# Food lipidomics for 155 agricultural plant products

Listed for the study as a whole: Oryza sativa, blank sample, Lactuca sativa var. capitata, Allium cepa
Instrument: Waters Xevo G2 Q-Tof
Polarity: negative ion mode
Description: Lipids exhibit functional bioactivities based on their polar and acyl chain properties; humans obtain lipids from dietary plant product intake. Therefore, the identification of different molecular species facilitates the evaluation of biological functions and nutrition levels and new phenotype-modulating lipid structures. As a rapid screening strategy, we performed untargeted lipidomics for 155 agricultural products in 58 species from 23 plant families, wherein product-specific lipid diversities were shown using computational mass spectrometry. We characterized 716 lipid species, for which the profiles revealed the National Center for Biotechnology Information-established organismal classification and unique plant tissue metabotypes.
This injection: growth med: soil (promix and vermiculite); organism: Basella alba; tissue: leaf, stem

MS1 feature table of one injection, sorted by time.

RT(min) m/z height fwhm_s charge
11.79 670.459 6.2e2 3 -
11.79 734.465 3.2e2 2 -
11.79 106.042 3.1e2 2 -
11.79 937.532 2.9e2 5 -
11.79 732.449 2.8e2 3 -
11.80 124.051 2.2e2 1 -
11.81 322.719 5.6e2 8 -
11.81 197.810 5.4e2 3 -
11.81 136.052 2.2e2 3 -
11.81 672.464 3.8e2 4 -
11.81 699.493 2.4e2 2 -
11.82 696.461 2.5e2 3 -
11.82 199.806 3.4e2 4 -
11.82 734.485 2.9e2 1 -
11.82 694.448 2.3e2 3 -
11.84 195.811 7.0e2 3 -
11.84 148.051 2.7e2 2 -
11.84 185.907 2.3e2 2 -
11.84 106.040 2.2e2 4 -
11.85 691.440 3.6e2 2 -
11.85 123.057 3.4e2 2 -
11.85 692.443 3.3e2 3 -
11.85 134.038 2.7e2 2 -
11.85 257.821 2.1e2 3 -
11.86 159.977 3.5e2 4 -
11.86 255.824 2.5e2 3 -
11.86 939.528 2.4e2 2 -
11.86 756.449 4.0e2 2 1
11.87 673.492 4.4e2 2 -
11.87 320.714 2.7e2 2 -
11.87 257.817 2.3e2 2 -
11.88 142.886 3.8e2 3 -
11.89 144.882 4.2e2 9 -
11.89 146.966 3.9e2 3 -
11.89 696.475 2.6e2 3 -
11.89 219.845 3.6e2 4 -
11.89 139.005 2.8e2 2 -
11.90 670.454 4.2e2 3 -
11.90 673.463 2.4e2 2 -
11.91 195.811 5.1e2 2 -
11.91 136.052 3.8e2 2 -
11.91 320.722 2.8e2 2 -
11.91 219.849 3.0e2 3 -
11.92 756.457 2.6e2 1 -
11.92 754.442 2.4e2 2 -
11.92 732.455 2.3e2 3 -
11.92 299.203 5.8e2 3 -
11.93 693.452 7.1e2 4 -
11.94 139.013 2.8e2 2 -
11.94 695.468 5.0e2 6 1
11.94 691.443 3.2e2 7 -
11.95 755.431 2.8e2 2 -
11.95 201.957 2.2e2 2 -
11.95 124.051 3.5e2 4 -
11.95 673.478 2.3e2 2 -
11.96 732.445 3.7e2 3 -
11.96 180.860 3.1e2 2 -
11.96 107.025 2.2e2 3 -
11.96 101.936 2.1e2 3 -
11.97 324.717 3.3e2 1 -
11.97 121.040 2.1e2 2 -
11.97 320.720 3.9e2 4 -
11.97 157.930 2.3e2 2 -
11.97 672.468 5.3e2 4 -
11.97 134.037 2.3e2 2 -
11.98 670.450 4.6e2 6 -
11.98 123.058 2.2e2 3 -
11.98 322.713 4.4e2 2 -
11.98 219.845 3.4e2 3 -
11.99 106.042 3.0e2 2 -
11.99 691.432 4.5e2 2 -
11.99 320.714 4.4e2 3 -
11.99 257.816 2.7e2 2 -
11.99 670.462 3.7e2 3 -
11.99 139.005 3.0e2 1 -
12.00 146.966 4.7e2 2 -
12.00 127.051 3.0e2 1 -
12.01 697.480 4.2e2 1 -
12.01 124.052 3.1e2 6 -
12.02 142.883 3.5e2 2 -
12.02 123.058 2.5e2 2 -
12.03 197.811 5.6e2 7 -
12.03 734.463 3.3e2 2 1
12.03 694.454 2.8e2 4 -
12.03 123.055 2.4e2 2 -
12.04 195.810 4.2e2 4 -
12.04 696.472 2.2e2 4 -
12.05 697.475 3.0e2 2 -
12.06 127.050 4.0e2 1 -
12.06 320.723 3.8e2 3 -
12.07 134.033 3.4e2 3 -
12.07 672.465 2.8e2 2 -
12.07 219.849 3.8e2 2 -
12.07 732.446 3.0e2 4 -
12.07 221.846 2.7e2 3 -
12.07 937.524 2.6e2 3 -
12.07 673.465 2.2e2 2 -
12.08 144.884 4.9e2 3 -
12.08 299.202 4.2e2 3 -
12.08 123.055 2.4e2 2 -
12.09 199.804 4.6e2 3 -
12.09 159.977 2.3e2 2 -
12.09 122.035 2.1e2 1 -
12.09 754.431 3.2e2 3 -
12.09 694.456 4.7e2 2 -
12.11 732.444 3.2e2 1 -
12.12 219.845 3.3e2 3 -
12.12 937.540 2.2e2 2 1
12.12 197.808 6.3e2 5 -
12.13 692.438 2.3e2 2 -
12.13 756.444 4.9e2 5 -
12.13 177.864 3.0e2 1 -
12.14 672.468 3.5e2 2 -
12.14 146.967 3.5e2 3 -
12.14 968.466 3.2e2 3 -
12.14 299.202 4.9e2 2 -
12.15 695.464 6.4e2 4 -
12.15 694.470 2.7e2 2 -
12.15 672.486 4.2e2 2 -
12.15 221.844 3.1e2 2 -
12.15 699.505 2.2e2 2 -
12.16 693.454 7.6e2 2 -
12.16 142.882 2.4e2 2 -
12.16 136.049 2.3e2 1 -
12.17 199.810 3.5e2 2 -
12.17 121.041 2.6e2 2 -
12.17 219.849 2.4e2 2 -
12.17 673.470 2.3e2 2 -
12.17 136.054 2.1e2 2 -
12.18 697.478 2.9e2 3 -
12.19 756.452 2.9e2 3 -
12.19 692.416 2.3e2 2 -
12.19 195.814 3.8e2 5 -
12.20 219.844 5.0e2 1 -
12.20 322.718 3.7e2 2 -
12.20 673.484 2.7e2 3 -
12.21 754.435 2.9e2 3 -
12.21 324.715 2.9e2 2 -
12.21 195.810 5.7e2 4 -
12.21 199.802 4.1e2 2 -
12.21 937.539 2.7e2 1 -
12.21 953.533 2.1e2 2 -
12.22 322.713 2.9e2 4 -
12.22 320.717 3.5e2 8 -
12.22 255.821 2.3e2 5 -
12.22 199.813 2.1e2 2 -
12.23 142.882 3.6e2 3 -
12.24 694.434 2.4e2 2 -
12.24 134.038 2.2e2 5 -
12.25 692.446 2.4e2 2 -
12.25 698.479 2.4e2 4 -
12.25 756.423 2.5e2 2 -
12.26 199.806 3.1e2 1 -
12.26 144.883 4.8e2 2 -
12.26 672.469 6.9e2 1 -
12.27 146.968 4.5e2 3 -
12.27 734.465 3.9e2 2 -
12.27 758.473 2.8e2 1 -
12.27 494.108 2.3e2 2 -
12.27 255.825 2.2e2 2 -
12.28 670.455 6.5e2 9 -
12.28 673.478 4.0e2 1 -
12.28 322.718 3.8e2 3 -
12.28 938.521 3.3e2 1 -
12.28 485.288 2.5e2 2 -
12.28 112.994 2.1e2 2 -
12.28 299.201 6.0e2 7 -
12.28 697.470 3.3e2 2 -
12.28 732.452 3.1e2 2 -
12.29 243.901 2.9e2 3 -
12.29 123.055 2.4e2 4 -
12.29 698.471 3.0e2 2 -
12.31 320.715 4.0e2 4 -
12.31 219.850 3.4e2 2 -
12.31 195.814 4.7e2 4 -
12.31 697.477 3.0e2 1 -
12.31 695.466 7.1e2 2 -
12.31 142.884 3.7e2 4 -
12.32 937.532 3.7e2 2 -
12.32 672.480 3.5e2 2 -
12.32 692.442 2.4e2 2 -
12.33 299.204 5.7e2 5 -
12.33 130.043 2.1e2 2 -
12.33 101.934 3.0e2 2 -
12.34 733.456 2.2e2 2 -
12.35 134.037 3.7e2 2 -
12.35 146.880 2.2e2 2 -
12.36 199.808 4.0e2 2 -
12.36 734.485 2.9e2 1 -
12.36 144.882 5.6e2 2 -
12.36 257.819 2.6e2 2 -
12.36 144.886 2.8e2 2 -
12.37 732.446 2.1e2 2 -
12.38 148.052 4.8e2 1 -
12.38 320.721 3.8e2 3 -
12.38 245.896 2.6e2 2 -
12.38 158.979 6.0e2 3 -
12.38 734.475 3.1e2 2 -
12.38 106.042 2.2e2 1 -
12.39 756.450 2.9e2 2 1
